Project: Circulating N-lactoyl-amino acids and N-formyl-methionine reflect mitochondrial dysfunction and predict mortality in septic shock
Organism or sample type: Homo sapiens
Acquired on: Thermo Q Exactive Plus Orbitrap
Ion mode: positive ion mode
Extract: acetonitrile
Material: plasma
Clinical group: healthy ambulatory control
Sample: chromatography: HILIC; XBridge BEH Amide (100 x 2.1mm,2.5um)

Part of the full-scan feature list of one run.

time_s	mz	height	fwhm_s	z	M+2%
486	393.194	5.0e4	7	-	-
486	253.096	4.7e4	20	-	-
486	195.121	3.7e4	24	-	-
487	191.139	9.0e5	14	1	-
487	158.092	7.6e5	15	1	-
487	70.065	5.9e5	17	-	-
487	246.181	4.7e5	7	1	-
487	112.087	4.0e5	12	1	-
487	75.055	3.7e5	14	-	-
487	145.108	3.2e5	10	-	-
487	252.134	2.6e5	11	1	-
487	85.076	1.5e5	21	-	-
487	146.092	1.5e5	9	-	-
487	129.113	1.3e5	12	-	-
487	174.088	1.0e5	11	-	-
487	114.103	9.2e4	19	-	-
487	73.063	7.8e4	9	-	-
487	173.103	7.3e4	14	-	-
487	387.170	5.8e4	10	-	-
487	135.101	4.7e4	43	-	-
487	128.082	4.5e4	21	-	-
489	88.076	5.7e5	6	-	-
489	147.118	8.8e4	5	-	-
489	134.094	5.3e4	34	-	-
489	131.129	5.3e4	14	-	-
489	154.061	4.0e4	54	-	-
490	175.113	7.7e5	17	-	-
490	129.102	6.3e5	6	1	-
490	175.109	3.2e5	19	-	-
490	175.131	1.5e5	19	-	-
490	130.091	8.4e4	16	-	-
490	327.008	6.5e4	33	-	-
490	143.118	4.7e4	24	-	-
491	99.092	6.3e5	7	1	-
491	98.096	1.8e5	11	-	-
491	117.102	1.3e5	19	-	-
491	116.107	1.2e5	17	-	-
491	98.060	9.0e4	117	-	-
491	74.023	8.5e4	19	-	-
491	337.182	6.9e4	12	-	-
491	113.107	5.6e4	16	-	-
491	116.066	5.2e4	25	-	-
491	142.086	5.0e4	21	-	-
491	162.125	4.6e4	11	-	-
491	178.127	4.1e4	20	-	-
491	444.141	3.8e4	7	-	-
491	289.044	3.8e4	17	-	-
492	114.091	5.1e5	255	-	-
492	100.076	4.0e5	6	1	-
492	80.049	3.9e5	11	-	-
492	289.053	1.8e5	19	-	-
492	85.065	1.6e5	14	-	-
492	527.251	1.2e5	10	-	-
492	293.218	1.0e5	11	-	-
492	183.110	8.7e4	11	-	-
492	175.086	7.9e4	11	-	-
492	375.138	7.2e4	12	-	-
492	485.143	6.0e4	23	-	-
492	111.092	5.9e4	26	-	-
492	638.220	5.6e4	9	-	-
492	527.131	4.5e4	17	-	-
492	276.054	4.4e4	23	-	-
492	71.068	4.3e4	19	-	-
492	205.092	4.1e4	12	-	-
493	128.071	7.7e5	17	1	-
493	129.102	7.7e5	10	1	-
493	359.164	3.6e5	14	1	-
493	118.123	3.6e5	14	-	-
493	207.050	2.6e5	15	-	-
493	185.069	2.2e5	12	-	-
493	311.035	1.6e5	21	-	-
493	492.114	9.5e4	28	1	-
493	345.148	8.8e4	15	-	-
493	97.076	8.3e4	59	-	-
493	477.150	8.3e4	14	-	-
493	536.078	8.0e4	19	1	-
493	112.076	7.9e4	21	-	-
493	82.065	7.5e4	14	-	-
493	190.157	5.2e4	9	-	-
493	439.203	4.6e4	16	-	-
493	399.156	4.6e4	14	-	-
493	144.138	4.5e4	11	-	-
493	247.043	4.1e4	24	-	-
495	101.107	1.1e5	16	-	-
495	231.069	9.3e4	25	-	-
495	147.121	6.7e4	14	-	-
495	479.123	5.8e4	12	-	-
495	499.132	5.1e4	16	-	-
495	505.149	4.9e4	14	-	-
495	161.121	4.7e4	12	-	-
495	507.125	4.4e4	16	-	-
495	315.200	4.3e4	12	-	-
495	558.060	3.6e4	23	-	-
496	260.197	1.7e5	10	-	-
496	179.128	1.3e5	11	-	-
496	175.197	1.1e5	19	-	-
496	357.249	1.0e5	11	-	-
496	463.161	6.0e4	19	-	-
496	116.074	5.3e4	25	-	-
496	146.980	5.0e4	305	-	-
496	171.053	4.1e4	21	-	-
496	147.172	3.7e4	11	-	-
496	130.093	3.6e4	7	-	-
497	75.055	3.9e5	11	-	-
497	100.076	3.6e5	19	-	-
497	114.066	2.1e5	207	-	-
497	155.079	1.8e5	33	-	-
497	255.145	7.8e4	9	-	-
498	147.119	1.8e5	14	-	-
498	273.080	1.3e5	26	-	-
498	144.102	1.3e5	15	-	-
498	514.096	1.1e5	27	-	-
498	297.041	5.7e4	28	-	-
498	116.075	5.6e4	18	-	-
498	133.102	5.1e4	22	-	-
502	144.982	1.1e5	308	-	-
505	133.092	3.6e4	13	-	-
506	122.081	7.5e5	15	-	-
507	160.901	3.8e4	179	-	-
509	318.059	3.8e4	179	-	-
511	128.953	8.4e5	32	1	-
519	144.927	2.7e5	215	-	-
519	186.912	5.6e4	195	-	-
520	309.165	6.9e4	67	-	-
528	298.187	1.3e5	16	1	-
535	128.953	7.0e5	8	-	-
537	122.081	9.7e5	172	-	-
537	130.050	4.7e5	123	-	-
537	389.973	3.8e5	74	1	-
537	110.071	2.9e5	160	1	-
537	383.965	1.1e5	70	-	-
537	405.947	1.1e5	71	1	-
537	471.976	6.5e4	68	-	-
537	509.932	4.4e4	74	-	-
541	324.001	7.8e4	74	-	-
541	159.149	7.8e4	31	-	-
541	712.993	5.7e4	44	1	-
541	365.996	5.6e4	68	-	-
541	363.036	4.5e4	65	-	-
542	367.991	7.8e5	73	-	-
542	344.014	1.7e5	58	-	-
542	487.950	9.0e4	79	1	-
542	443.986	8.2e4	66	1	-
542	315.065	4.2e4	60	-	-
544	734.975	5.2e4	41	1	-
546	302.019	1.2e5	69	-	-
548	368.994	8.6e4	65	-	-
550	331.054	1.9e5	73	-	-
552	465.968	1.2e5	77	-	-
552	178.090	4.5e4	92	-	-
553	445.968	4.3e4	73	-	-
559	316.083	6.8e5	72	1	2
566	132.077	5.3e4	9	-	-
571	142.948	4.4e5	83	-	-
587	132.077	1.1e5	20	-	-
587	80.948	3.6e4	116	-	-
588	147.076	3.8e5	70	-	-
588	119.082	4.5e4	315	-	-
589	147.113	8.2e5	18	-	-
591	132.077	4.4e4	14	-	-
601	361.019	6.3e4	191	-	-
602	158.922	6.5e4	302	-	-
604	339.038	1.2e5	193	1	-
604	180.904	8.4e4	242	-	-
604	132.077	4.3e4	29	-	-
605	164.930	2.9e5	262	-	-
606	128.953	7.6e5	193	1	-
606	147.113	7.0e5	20	-	-
633	132.077	3.6e4	87	-	-
635	147.113	5.9e5	82	-	-
635	142.948	5.4e5	74	-	-
642	236.899	4.3e4	198	-	-
649	107.967	6.5e4	223	-	-
659	175.119	7.0e5	22	-	-
659	242.907	6.4e4	190	-	-
670	156.077	5.4e5	26	-	-
675	142.948	5.2e5	30	-	-
678	298.903	4.2e4	245	-	-
688	122.081	8.1e5	20	-	-
688	175.119	6.1e5	17	-	-
688	142.948	5.3e5	22	-	-
688	156.077	5.0e5	38	-	-
688	220.925	2.3e5	242	-	-
690	262.907	7.5e4	196	-	-
700	175.119	5.5e5	18	-	-
701	122.081	7.7e5	28	-	-
701	116.071	4.4e5	157	-	-
701	114.066	1.3e5	11	-	-
703	142.948	5.0e5	42	-	-
705	74.096	2.8e5	330	-	-
709	89.035	8.4e4	420	-	-
709	300.892	5.7e4	164	-	-
709	340.884	3.7e4	181	-	-
719	114.066	1.4e5	17	-	-
732	122.081	6.9e5	8	-	-
732	156.077	3.7e5	65	-	-
732	188.176	3.8e4	57	-	-
733	114.066	1.3e5	17	-	-
736	84.044	3.6e5	256	-	-
745	142.948	4.0e5	57	-	-
